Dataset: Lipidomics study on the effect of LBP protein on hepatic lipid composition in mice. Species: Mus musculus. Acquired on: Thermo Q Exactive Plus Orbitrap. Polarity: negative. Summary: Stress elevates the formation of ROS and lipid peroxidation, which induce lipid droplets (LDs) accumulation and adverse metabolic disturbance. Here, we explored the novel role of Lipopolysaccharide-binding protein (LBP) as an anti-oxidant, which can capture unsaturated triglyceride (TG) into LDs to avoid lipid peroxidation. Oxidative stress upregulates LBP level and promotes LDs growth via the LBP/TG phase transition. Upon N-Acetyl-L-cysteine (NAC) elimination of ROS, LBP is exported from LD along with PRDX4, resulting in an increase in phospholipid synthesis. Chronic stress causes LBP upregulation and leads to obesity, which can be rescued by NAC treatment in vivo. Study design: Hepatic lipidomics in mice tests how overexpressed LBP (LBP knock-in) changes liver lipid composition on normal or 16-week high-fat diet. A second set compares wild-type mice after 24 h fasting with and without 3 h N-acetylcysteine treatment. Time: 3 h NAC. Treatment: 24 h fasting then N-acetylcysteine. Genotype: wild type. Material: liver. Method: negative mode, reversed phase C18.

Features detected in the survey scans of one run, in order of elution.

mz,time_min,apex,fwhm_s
904.5319,7.74,2.4e5,6
909.5504,7.76,4.7e5,8
927.5226,7.76,3.1e5,8
895.5348,7.76,2.6e5,7
1189.7560,7.76,2.1e5,7
214.8837,7.76,1.6e5,7
837.4933,7.76,1.4e5,5
766.5025,7.78,7.4e5,7
868.5322,7.78,5.9e5,18
710.4774,7.78,4.8e5,7
806.5349,7.78,3.1e5,22
805.5239,7.78,2.7e5,8
200.1363,7.78,2.3e5,14
815.5315,7.78,1.2e5,14
575.4328,7.78,1.2e5,5
369.3374,7.78,1.1e5,12
200.1419,7.78,1.1e5,20
200.3873,7.78,1.0e5,12
215.1345,7.78,7.3e4,7
783.5018,7.80,6.2e5,23
765.5768,7.80,4.0e5,7
900.5764,7.80,3.6e5,15
832.5126,7.80,1.9e5,40
740.5228,7.80,1.9e5,6
924.5690,7.80,1.2e5,16
243.1964,7.80,8.8e4,37
918.5485,7.83,1.0e6,8
854.4962,7.83,5.6e5,10
790.5392,7.83,3.3e5,8
782.5351,7.83,3.2e5,14
1592.0693,7.83,2.9e5,7
785.5356,7.83,2.9e5,6
730.5035,7.83,2.8e5,6
212.8910,7.83,2.5e5,7
780.5196,7.83,2.4e5,7
212.6467,7.83,2.2e5,7
1606.1023,7.83,1.9e5,8
309.2071,7.83,1.2e5,31
212.8972,7.83,1.1e5,10
709.4822,7.83,1.1e5,12
886.4332,7.83,1.0e5,12
880.5349,7.83,9.8e4,6
867.5500,7.83,9.1e4,6
922.4837,7.83,8.8e4,11
212.6402,7.85,5.0e5,7
764.5234,7.85,3.4e5,8
1630.1037,7.85,3.1e5,4
1656.1200,7.85,3.0e5,7
1191.7700,7.85,2.3e5,10
840.5320,7.85,1.8e5,8
986.5355,7.85,1.7e5,10
1566.0543,7.85,1.5e5,8
206.3873,7.85,1.3e5,7
716.5253,7.85,1.1e5,10
557.4577,7.85,1.1e5,37
230.0203,7.85,9.9e4,31
213.1128,7.85,9.2e4,8
207.0658,7.85,7.5e4,31
209.1179,7.85,7.3e4,30
271.1914,7.85,6.9e4,33
239.1287,7.85,6.7e4,18
267.1964,7.85,6.1e4,29
862.5612,7.87,1.1e6,7
792.5173,7.87,5.5e5,8
892.5329,7.87,5.5e5,10
847.5500,7.87,3.0e5,8
206.1364,7.87,2.6e5,8
677.5246,7.87,1.5e5,7
206.1425,7.87,1.2e5,5
1542.0514,7.87,1.2e5,14
1581.0908,7.87,1.0e5,5
229.0252,7.87,9.3e4,53
391.2257,7.87,8.4e4,26
211.1335,7.87,7.1e4,63
200.3924,7.87,6.1e4,18
602.4831,7.90,6.5e5,7
301.2189,7.90,2.1e5,14
201.1127,7.90,1.1e5,184
223.1336,7.90,8.5e4,81
804.4805,7.92,4.5e5,7
550.4244,7.92,2.9e5,10
783.5388,7.92,1.6e5,12
247.1183,7.92,7.0e4,25
828.4809,7.94,5.1e5,7
217.0141,7.94,1.1e5,71
936.5209,7.94,9.0e4,5
813.4904,7.96,6.0e5,5
208.0645,7.96,1.0e5,44
686.4772,7.99,9.6e5,7
791.5323,7.99,5.6e5,8
742.5039,7.99,4.2e5,8
758.4983,7.99,3.9e5,27
718.4824,7.99,1.5e5,8
291.0411,7.99,1.0e5,29
742.5393,7.99,7.4e4,8
1544.0595,7.99,7.3e4,12
962.5367,8.01,2.2e5,12
763.5613,8.03,8.1e5,7
206.6402,8.03,7.9e5,7
1608.1220,8.03,7.5e5,5
